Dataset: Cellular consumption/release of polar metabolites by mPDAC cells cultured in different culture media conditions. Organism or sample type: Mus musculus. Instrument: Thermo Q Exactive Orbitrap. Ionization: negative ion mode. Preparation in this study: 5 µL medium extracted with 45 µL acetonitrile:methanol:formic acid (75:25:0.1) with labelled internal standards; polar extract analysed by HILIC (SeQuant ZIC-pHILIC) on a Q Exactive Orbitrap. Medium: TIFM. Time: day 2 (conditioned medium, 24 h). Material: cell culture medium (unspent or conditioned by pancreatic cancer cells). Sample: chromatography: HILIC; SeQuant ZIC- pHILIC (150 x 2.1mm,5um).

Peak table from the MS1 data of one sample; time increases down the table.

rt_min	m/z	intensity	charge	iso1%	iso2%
4.35	151.014	1.0e5	-	-	-
4.35	194.048	9.0e4	-	-	-
4.35	284.988	5.2e4	-	-	-
4.35	172.996	5.1e4	-	-	-
4.35	242.963	2.7e4	-	-	-
4.35	207.089	2.5e4	-	-	-
4.35	334.943	2.4e4	-	-	-
4.37	423.919	3.5e4	-	-	-
4.37	195.004	3.3e4	-	-	-
4.37	255.994	2.6e4	-	-	-
4.37	523.380	2.0e4	-	-	-
4.39	78.920	3.5e4	-	-	-
4.39	133.003	2.4e4	-	-	-
4.41	212.004	1.0e5	-	-	-
4.41	137.942	2.9e4	-	-	-
4.41	104.005	2.4e4	-	-	-
4.43	161.054	4.2e4	-	-	-
4.43	126.954	3.2e4	-	-	-
4.43	167.067	2.4e4	-	-	-
4.45	94.984	3.8e4	-	-	-
4.45	378.035	2.9e4	-	-	-
4.47	136.992	3.0e4	-	-	-
4.49	183.029	2.1e4	-	-	-
4.51	335.014	6.9e4	-	-	-
4.51	197.825	2.2e4	-	-	-
4.53	144.050	1.9e5	-	-	-
4.53	116.026	2.6e4	-	-	-
4.57	350.864	8.2e4	-	-	-
4.57	281.111	7.6e4	-	-	-
4.57	77.015	4.4e4	-	-	-
4.57	193.039	3.5e4	-	-	-
4.57	162.962	2.9e4	-	-	-
4.57	179.037	2.6e4	-	-	-
4.59	252.886	8.2e4	-	-	-
4.59	366.002	7.3e4	-	-	-
4.59	267.093	5.3e4	-	-	-
4.59	188.067	4.5e4	-	-	-
4.59	159.479	3.3e4	-	-	-
4.59	100.041	2.2e4	-	-	-
4.61	181.102	1.5e5	-	-	-
4.61	141.925	4.1e4	-	-	-
4.61	144.031	3.7e4	-	-	-
4.63	336.901	1.1e5	1	33	-
4.63	232.927	9.1e4	-	-	-
4.63	228.934	4.7e4	-	-	-
4.63	186.042	2.4e4	-	-	-
4.65	415.981	4.1e4	-	-	-
4.67	310.905	3.5e4	-	-	-
4.67	104.004	2.1e4	-	-	-
4.69	414.879	3.2e4	1	40	-
4.71	254.884	7.9e4	-	-	-
4.71	166.959	6.3e4	-	-	-
4.71	411.093	6.3e4	-	-	-
4.71	423.918	2.6e4	-	-	-
4.71	138.021	2.1e4	-	-	-
4.73	122.969	6.3e4	-	-	-
4.73	270.891	3.0e4	-	-	-
4.73	540.835	2.1e4	1	46	-
4.75	133.052	6.1e4	-	-	-
4.75	77.015	5.5e4	-	-	-
4.75	480.868	2.1e4	-	-	-
4.77	145.985	2.4e4	-	-	-
4.79	297.920	2.6e4	-	-	-
4.81	188.988	2.0e4	-	-	-
4.83	118.034	6.6e4	-	-	-
4.83	133.925	2.3e4	-	-	-
4.85	280.117	2.1e4	-	-	-
4.87	389.095	6.0e4	-	-	-
4.87	277.967	4.1e4	-	-	-
4.87	335.905	3.3e4	-	-	-
4.87	137.988	2.8e4	-	-	-
4.89	139.065	2.2e5	-	-	-
4.89	90.020	1.9e5	-	-	-
4.89	86.025	2.2e4	-	-	-
4.91	499.153	2.8e4	-	-	-
4.91	134.062	2.6e4	-	-	-
4.91	423.962	2.6e4	-	-	-
4.91	137.992	2.6e4	-	-	-
4.93	398.876	2.7e4	-	-	-
4.99	132.013	9.6e4	-	-	-
4.99	284.943	6.4e4	-	-	-
4.99	185.014	4.9e4	-	-	-
4.99	131.036	3.3e4	-	-	-
4.99	125.901	2.5e4	-	-	-
4.99	233.976	2.2e4	-	-	-
4.99	104.004	2.2e4	-	-	-
4.99	405.013	2.1e4	-	-	-
5.01	110.977	2.2e5	-	-	-
5.01	174.956	5.7e4	-	-	-
5.01	290.896	2.1e4	-	-	-
5.05	231.046	7.6e4	-	-	-
5.05	260.931	2.2e4	-	-	-
5.07	160.009	8.9e4	-	-	-
5.09	637.893	2.4e4	-	-	-
5.11	298.916	8.7e4	-	-	-
5.11	122.026	3.1e4	-	-	-
5.11	360.891	2.2e4	-	-	-
5.11	321.083	2.0e4	-	-	-
5.13	160.951	2.4e4	-	-	-
5.13	112.048	2.1e4	-	-	-
5.15	320.898	4.0e4	-	-	-
5.17	235.956	2.5e5	-	-	-
5.17	281.101	1.3e5	-	-	-
5.17	149.048	6.1e4	-	-	-
5.17	83.037	3.6e4	-	-	-
5.17	113.050	3.2e4	-	-	-
5.17	437.218	3.1e4	-	-	-
5.17	399.061	2.8e4	-	-	-
5.17	226.132	2.4e4	-	-	-
5.17	318.031	2.1e4	-	-	-
5.17	280.905	2.1e4	-	-	-
5.17	257.927	2.1e4	-	-	-
5.19	400.058	8.9e4	-	-	-
5.19	322.080	7.4e4	-	-	-
5.19	208.936	6.4e4	-	-	-
5.19	210.933	3.7e4	-	-	-
5.19	313.933	3.1e4	-	-	-
5.19	236.955	2.7e4	-	-	-
5.19	250.041	2.6e4	-	-	-
5.19	240.087	2.6e4	-	-	-
5.21	88.005	2.8e4	-	-	-
5.21	401.102	2.3e4	-	-	-
5.21	148.045	2.2e4	-	-	-
5.21	237.952	2.1e4	-	-	-
5.23	96.978	1.4e5	-	-	-
5.23	134.037	6.7e4	-	-	-
5.23	136.045	2.5e4	-	-	-
5.25	392.072	1.3e5	1	18	-
5.25	162.962	2.9e4	-	-	-
5.25	401.059	2.1e4	-	-	-
5.27	220.110	2.2e4	-	-	-
5.29	129.020	6.6e4	-	-	-
5.29	243.082	3.9e4	-	-	-
5.31	82.955	2.1e5	-	-	-
5.31	256.921	1.2e5	-	-	-
5.31	145.025	7.5e4	-	-	-
5.31	94.978	5.1e4	-	-	-
5.31	258.918	3.2e4	-	-	-
5.31	182.962	2.9e4	-	-	-
5.31	260.062	2.3e4	-	-	-
5.31	147.046	2.3e4	-	-	-
5.33	463.180	2.3e4	-	-	-
5.35	338.040	1.5e5	1	17	9
5.35	84.952	7.5e4	-	-	-
5.37	82.955	2.4e5	-	-	-
5.37	153.088	6.3e4	-	-	-
5.37	472.071	2.1e4	-	-	-
5.39	462.177	7.8e4	-	-	-
5.39	227.999	4.4e4	-	-	-
5.41	111.016	2.6e4	-	-	-
5.43	76.971	1.4e5	-	-	-
5.43	637.897	2.9e4	-	-	-
5.43	598.983	2.8e4	-	-	-
5.43	248.082	2.1e4	-	-	-
5.45	322.991	1.8e5	1	15	-
5.45	281.038	1.2e5	1	12	-
5.45	304.081	9.5e4	-	-	-
5.45	243.054	3.8e4	-	-	-
5.45	325.993	3.0e4	-	-	-
5.45	371.012	2.9e4	-	-	-
5.45	244.061	2.6e4	-	-	-
5.45	88.041	2.3e4	-	-	-
5.45	380.044	2.1e4	-	-	-
5.47	190.020	1.2e5	-	-	-
5.47	327.047	1.1e5	1	13	-
5.47	494.125	9.5e4	-	-	-
5.47	481.198	8.7e4	1	30	-
5.47	569.259	6.4e4	1	42	-
5.47	147.046	6.1e4	-	-	-
5.47	173.103	5.1e4	-	-	-
5.47	170.033	2.6e4	-	-	-
5.47	423.937	2.5e4	-	-	-
5.47	446.999	2.3e4	-	-	-
5.47	263.999	2.3e4	-	-	-
5.47	349.029	2.1e4	-	-	-
5.49	487.136	2.2e5	1	20	-
5.49	265.046	1.8e5	-	-	-
5.49	361.001	1.5e5	-	-	-
5.49	135.069	1.3e5	-	-	-
5.49	166.019	1.2e5	-	-	-
5.49	133.062	7.8e4	-	-	-
5.49	410.091	5.9e4	-	-	-
5.49	669.090	4.6e4	1	49	-
5.49	541.226	2.6e4	-	-	-
5.49	179.087	2.3e4	-	-	-
5.49	865.170	2.2e4	-	-	-
5.49	164.063	2.1e4	-	-	-
5.49	509.221	2.0e4	-	-	-
5.51	348.072	2.6e5	1	16	-
5.51	438.979	4.6e4	-	-	-
5.51	424.021	4.6e4	-	-	-
5.51	591.111	4.1e4	1	36	-
5.51	159.477	3.6e4	-	-	-
5.51	110.026	2.8e4	-	-	-
5.51	287.072	2.7e4	-	-	-
5.51	414.104	2.3e4	-	-	-
5.53	324.989	2.1e5	-	-	-
5.53	425.017	1.6e5	1	17	-
5.53	509.118	5.3e4	1	33	-
5.53	200.058	5.1e4	-	-	-
5.53	365.050	4.4e4	-	-	-
5.53	415.070	3.8e4	-	-	-
5.53	112.018	2.9e4	-	-	-
5.53	531.099	2.6e4	-	-	-
5.55	342.991	7.9e4	1	17	-
5.55	305.039	7.5e4	-	-	-
5.55	555.244	6.8e4	1	35	-
5.55	434.091	5.7e4	-	-	-
5.55	502.995	4.9e4	1	37	-
5.55	583.275	3.5e4	-	-	-
5.55	443.028	3.2e4	-	-	-
5.55	326.045	3.1e4	-	-	-
5.55	440.102	2.8e4	-	-	-
5.55	243.075	2.5e4	-	-	-
5.55	266.050	2.4e4	-	-	-
5.57	381.010	5.5e4	-	-	-
5.57	362.003	2.8e4	-	-	-
5.57	94.972	2.8e4	-	-	-
5.57	253.077	2.5e4	-	-	-
5.57	192.035	2.4e4	-	-	-
5.57	94.992	2.0e4	-	-	-
5.59	286.070	7.2e4	-	-	-
5.59	265.077	6.2e4	-	-	-
5.59	115.005	3.8e4	-	-	-
5.59	341.042	2.3e4	-	-	-
5.61	107.054	2.5e5	-	-	-
5.61	475.118	9.6e4	1	30	-
5.61	325.047	5.3e4	2	35	-
5.61	163.063	3.9e4	-	-	-
5.61	159.473	3.6e4	-	-	-
5.61	587.147	2.5e4	-	-	-
5.63	181.052	5.5e4	-	-	-
5.65	196.030	1.1e5	-	-	-
5.65	135.946	5.4e4	-	-	-
5.67	392.144	1.6e5	1	12	-
5.67	386.124	1.4e5	-	-	-
5.67	231.046	1.3e5	1	8	-
5.67	117.930	8.0e4	-	-	-
5.67	274.883	4.8e4	-	-	-
5.67	185.058	3.0e4	-	-	-
5.67	203.011	2.4e4	-	-	-
5.67	358.884	2.4e4	-	-	-
5.67	194.942	2.0e4	-	-	-
5.69	192.913	1.1e5	-	-	-
5.69	273.885	1.1e5	-	-	-
5.69	405.013	4.8e4	-	-	-
5.69	270.891	3.2e4	-	-	-
5.69	78.920	2.8e4	-	-	-
5.69	351.863	2.6e4	-	-	-
5.69	134.974	2.1e4	-	-	-
5.71	147.069	6.7e4	-	-	-
5.71	210.934	3.0e4	-	-	-
5.73	166.959	4.9e4	-	-	-
5.73	198.026	4.6e4	-	-	-
5.73	277.966	3.9e4	-	-	-
5.73	94.985	3.8e4	-	-	-
5.73	159.476	3.6e4	-	-	-
5.73	323.038	2.1e4	-	-	-
5.73	499.153	2.1e4	-	-	-
5.73	352.861	2.1e4	-	-	-
5.73	393.997	2.0e4	-	-	-
5.75	322.039	2.4e5	-	-	-
5.75	316.019	1.8e5	-	-	-
5.75	343.075	1.1e5	-	-	-
5.75	350.864	9.4e4	-	-	-
5.75	411.093	7.8e4	-	-	-
5.75	209.117	7.5e4	-	-	-
5.75	252.886	7.1e4	-	-	-
5.75	166.083	6.8e4	-	-	-
5.75	402.119	3.1e4	-	-	-
5.75	181.030	3.0e4	-	-	-
5.75	117.037	2.2e4	-	-	-
5.75	176.897	2.2e4	-	-	-
5.75	300.113	2.0e4	-	-	-
5.77	173.959	9.6e4	-	-	-
5.77	91.041	7.8e4	-	-	-
5.77	178.019	7.6e4	-	-	-
5.77	332.014	7.2e4	-	-	-
5.77	310.905	3.6e4	-	-	-
5.77	337.030	2.7e4	-	-	-
5.77	211.099	2.1e4	-	-	-
5.77	227.131	2.0e4	-	-	-
5.79	126.021	1.4e5	1	10	-
5.79	379.104	1.2e5	1	19	-
5.79	254.884	8.8e4	-	-	-
5.79	119.051	7.5e4	-	-	-
5.79	93.048	2.5e4	-	-	-
5.79	290.896	2.3e4	-	-	-
5.79	86.025	2.0e4	-	-	-
5.81	131.038	1.2e5	-	-	-
5.81	74.024	7.0e4	-	-	-
5.81	278.092	4.0e4	-	-	-
5.81	138.972	2.7e4	-	-	-
5.81	233.926	2.2e4	-	-	-
5.83	135.027	8.7e4	-	-	-
5.83	158.047	6.0e4	-	-	-
5.83	284.112	3.8e4	-	-	-
5.83	140.073	2.8e4	-	-	-
5.85	106.051	4.0e4	-	-	-
5.85	199.002	3.1e4	-	-	-
5.85	440.876	2.1e4	-	-	-
5.87	208.936	7.1e4	-	-	-
5.87	135.025	3.8e4	-	-	-
5.87	451.076	3.5e4	-	-	-
5.87	207.006	2.9e4	-	-	-
5.89	308.999	1.9e5	-	-	-
5.89	188.094	4.8e4	-	-	-
5.89	344.079	3.3e4	-	-	-
5.89	380.909	3.0e4	-	-	-
5.91	271.072	2.0e5	-	-	-
5.91	234.958	7.2e4	-	-	-
5.91	337.018	6.6e4	-	-	-
5.91	250.953	4.4e4	-	-	-
5.91	137.026	2.9e4	-	-	-
5.91	298.071	2.9e4	-	-	-
5.91	201.115	2.7e4	-	-	-
5.91	302.930	2.1e4	-	-	-
5.91	337.901	2.1e4	-	-	-
5.91	167.059	2.0e4	-	-	-
5.93	315.036	1.3e5	-	-	-
5.93	226.085	2.8e4	-	-	-
5.93	309.998	2.2e4	-	-	-
5.95	136.029	1.7e5	-	-	-
5.95	219.015	7.8e4	-	-	-
5.95	423.940	4.3e4	-	-	-
5.95	412.973	3.7e4	-	-	-
5.95	416.945	3.7e4	-	-	-
5.95	197.960	3.5e4	-	-	-
5.95	473.058	2.8e4	-	-	-
5.95	434.955	2.3e4	-	-	-
5.95	257.927	2.2e4	-	-	-
5.97	197.007	1.1e5	-	-	-
5.97	336.901	1.1e5	-	-	-
5.97	135.038	1.1e5	-	-	-
5.97	94.985	4.8e4	-	-	-
5.97	158.018	2.7e4	-	-	-
5.99	174.956	6.5e4	-	-	-
5.99	414.879	3.6e4	-	-	-
6.01	205.073	5.8e4	-	-	-
6.03	445.944	3.8e4	-	-	-
6.03	160.063	3.2e4	-	-	-
6.03	200.063	2.7e4	-	-	-
6.03	262.979	2.5e4	-	-	-
6.05	232.927	1.4e5	-	-	-
6.05	201.059	9.5e4	-	-	-
6.05	156.965	5.0e4	-	-	-
6.05	272.991	4.7e4	-	-	-
6.05	443.948	3.5e4	-	-	-
6.07	304.055	2.3e5	-	-	-
6.07	187.050	2.3e5	-	-	-
6.07	348.956	1.2e5	-	-	-
6.07	154.949	9.3e4	-	-	-
6.07	637.896	6.9e4	-	-	-
6.07	207.080	5.4e4	-	-	-
6.07	347.960	4.3e4	-	-	-
6.07	351.966	4.0e4	-	-	-
6.07	553.705	3.4e4	-	-	-
6.08	291.998	2.3e5	-	-	-
6.08	224.024	2.1e5	-	-	-
6.08	130.101	7.4e4	-	-	-
6.08	266.128	5.3e4	-	-	-
6.08	188.412	3.9e4	-	-	-
6.10	269.981	1.7e5	-	-	-
6.10	289.988	1.5e5	-	-	-
6.10	89.002	1.2e5	-	-	-
6.10	271.977	8.5e4	-	-	-
6.10	290.985	7.5e4	-	-	-
6.10	291.002	5.9e4	-	-	-
6.10	159.467	5.2e4	-	-	-
6.10	115.004	4.0e4	-	-	-
6.12	444.944	1.4e5	-	-	-
6.12	89.047	1.4e5	-	-	-
6.12	92.044	1.3e5	-	-	-
6.12	130.083	1.2e5	-	-	-
6.12	136.108	1.2e5	-	-	-
6.12	273.988	1.2e5	-	-	-
6.12	369.976	1.1e5	-	-	-
6.12	187.019	9.8e4	-	-	-
6.12	187.068	8.7e4	-	-	-
6.12	668.236	8.6e4	-	-	-
6.12	130.075	6.4e4	-	-	-
6.12	74.844	3.9e4	-	-	-
6.14	190.060	1.4e5	-	-	-
6.14	523.372	1.1e5	-	-	-
6.14	262.992	1.1e5	-	-	-
6.14	159.414	1.0e5	-	-	-
6.14	214.020	8.8e4	-	-	-
6.14	216.296	6.7e4	-	-	-
6.14	221.007	6.6e4	-	-	-
6.14	122.969	6.1e4	-	-	-
6.14	197.527	5.9e4	-	-	-
6.14	138.044	5.6e4	-	-	-
6.14	113.227	5.4e4	-	-	-
6.16	159.475	1.5e5	-	-	-
6.16	132.036	1.5e5	-	-	-
6.16	334.976	1.2e5	-	-	-
6.16	136.042	1.1e5	-	-	-
6.16	166.959	1.0e5	-	-	-
6.16	159.478	8.3e4	-	-	-
6.16	96.986	8.2e4	-	-	-
